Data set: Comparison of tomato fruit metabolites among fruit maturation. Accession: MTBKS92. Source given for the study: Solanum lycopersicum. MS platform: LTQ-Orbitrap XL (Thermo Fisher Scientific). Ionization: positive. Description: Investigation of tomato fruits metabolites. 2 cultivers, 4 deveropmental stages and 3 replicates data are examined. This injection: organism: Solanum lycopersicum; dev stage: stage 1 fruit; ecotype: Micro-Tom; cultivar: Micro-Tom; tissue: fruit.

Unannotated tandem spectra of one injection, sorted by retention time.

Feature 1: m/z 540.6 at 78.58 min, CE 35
m/z	height
327.0	13
522.8	10
534.7	100
536.0	2

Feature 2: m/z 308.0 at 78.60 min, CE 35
m/z	height
265.7	3
307.7	100

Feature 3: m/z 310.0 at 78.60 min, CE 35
m/z	height
267.7	3
281.8	1
309.7	100

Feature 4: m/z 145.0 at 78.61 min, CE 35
m/z	height
127.0	1
129.9	1
135.0	1
144.6	100

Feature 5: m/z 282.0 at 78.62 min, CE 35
m/z	height
281.8	100

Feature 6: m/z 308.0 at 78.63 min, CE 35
m/z	height
265.7	3
279.8	1
307.7	100

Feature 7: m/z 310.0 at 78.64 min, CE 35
m/z	height
267.7	3
281.8	1
309.7	100

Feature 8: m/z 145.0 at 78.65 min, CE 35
m/z	height
144.6	100

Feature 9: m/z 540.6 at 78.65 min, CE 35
m/z	height
326.9	12
509.4	2
522.8	12
525.5	2
534.8	100
536.0	2

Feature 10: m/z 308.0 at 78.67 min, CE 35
m/z	height
265.7	3
307.7	100

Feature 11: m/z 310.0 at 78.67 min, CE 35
m/z	height
267.6	3
309.7	100

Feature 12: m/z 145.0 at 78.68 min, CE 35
m/z	height
89.0	1
144.6	100

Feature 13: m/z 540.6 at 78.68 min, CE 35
m/z	height
326.9	14
522.3	2
522.9	11
534.7	100
535.7	6

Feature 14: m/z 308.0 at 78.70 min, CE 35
m/z	height
265.8	3
279.7	1
307.7	100

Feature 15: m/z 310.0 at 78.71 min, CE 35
m/z	height
267.7	3
309.7	100

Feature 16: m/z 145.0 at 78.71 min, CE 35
m/z	height
126.9	1
144.6	100

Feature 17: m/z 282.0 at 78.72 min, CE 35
m/z	height
281.8	100

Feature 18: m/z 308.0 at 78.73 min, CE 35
m/z	height
265.7	3
279.8	1
307.7	100

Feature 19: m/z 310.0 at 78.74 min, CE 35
m/z	height
246.8	1
267.7	3
268.8	1
273.9	1
281.7	1
291.8	1
309.7	100

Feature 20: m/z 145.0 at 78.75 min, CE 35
m/z	height
144.6	100

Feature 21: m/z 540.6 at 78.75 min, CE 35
m/z	height
327.0	14
522.3	2
523.0	9
534.7	100

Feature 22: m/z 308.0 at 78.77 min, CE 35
m/z	height
265.6	3
279.8	1
307.7	100

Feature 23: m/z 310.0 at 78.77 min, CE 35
m/z	height
267.7	3
281.9	1
309.7	100

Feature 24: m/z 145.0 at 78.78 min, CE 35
m/z	height
126.8	1
144.6	100

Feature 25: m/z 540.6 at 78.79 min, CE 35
m/z	height
326.9	15
522.9	11
534.7	100
535.7	5
540.3	2

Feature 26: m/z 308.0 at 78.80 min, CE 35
m/z	height
265.7	4
279.8	1
307.7	100

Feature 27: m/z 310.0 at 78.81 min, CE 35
m/z	height
267.7	3
281.9	1
309.7	100

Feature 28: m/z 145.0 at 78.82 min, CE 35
m/z	height
144.6	100

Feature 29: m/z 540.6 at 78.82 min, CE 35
m/z	height
326.9	13
522.9	10
534.8	100

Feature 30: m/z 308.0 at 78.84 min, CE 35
m/z	height
265.7	3
279.8	1
307.7	100

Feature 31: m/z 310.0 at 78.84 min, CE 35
m/z	height
267.7	3
281.9	1
309.7	100

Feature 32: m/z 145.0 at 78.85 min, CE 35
m/z	height
126.9	1
144.6	100

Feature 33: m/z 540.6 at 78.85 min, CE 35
m/z	height
326.9	11
522.8	10
534.8	100

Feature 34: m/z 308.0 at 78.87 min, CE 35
m/z	height
265.8	3
279.8	1
307.7	100

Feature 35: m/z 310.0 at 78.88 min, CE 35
m/z	height
267.7	3
281.8	1
309.7	100

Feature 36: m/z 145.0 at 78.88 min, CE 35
m/z	height
72.9	1
144.7	100

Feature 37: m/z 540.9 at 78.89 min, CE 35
m/z	height
326.9	11
522.8	8
534.8	100

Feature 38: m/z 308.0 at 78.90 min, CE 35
m/z	height
265.7	3
307.7	100

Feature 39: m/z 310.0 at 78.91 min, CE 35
m/z	height
267.8	3
309.7	100

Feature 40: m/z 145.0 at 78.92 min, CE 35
m/z	height
84.9	1
126.9	1
132.9	1
144.6	100

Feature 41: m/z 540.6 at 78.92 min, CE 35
m/z	height
327.0	13
522.9	9
534.8	100
536.2	3

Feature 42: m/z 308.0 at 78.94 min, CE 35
m/z	height
265.7	3
307.7	100

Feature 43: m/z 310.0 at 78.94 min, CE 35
m/z	height
267.7	3
281.8	1
309.7	100

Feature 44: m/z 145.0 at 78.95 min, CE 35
m/z	height
144.6	100

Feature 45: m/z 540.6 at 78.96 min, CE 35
m/z	height
326.9	13
522.9	10
534.7	100
536.4	3

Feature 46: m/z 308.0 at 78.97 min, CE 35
m/z	height
265.7	3
266.7	1
279.8	1
289.8	1
290.8	1
307.7	100

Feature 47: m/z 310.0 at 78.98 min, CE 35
m/z	height
267.7	3
309.7	100

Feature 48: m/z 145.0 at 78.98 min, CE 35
m/z	height
144.7	100

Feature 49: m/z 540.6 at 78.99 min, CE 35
m/z	height
327.0	14
491.1	2
522.2	2
522.9	11
534.8	100

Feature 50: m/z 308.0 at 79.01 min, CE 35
m/z	height
265.7	3
279.8	1
307.7	100

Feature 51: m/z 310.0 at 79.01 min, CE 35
m/z	height
267.6	2
309.7	100
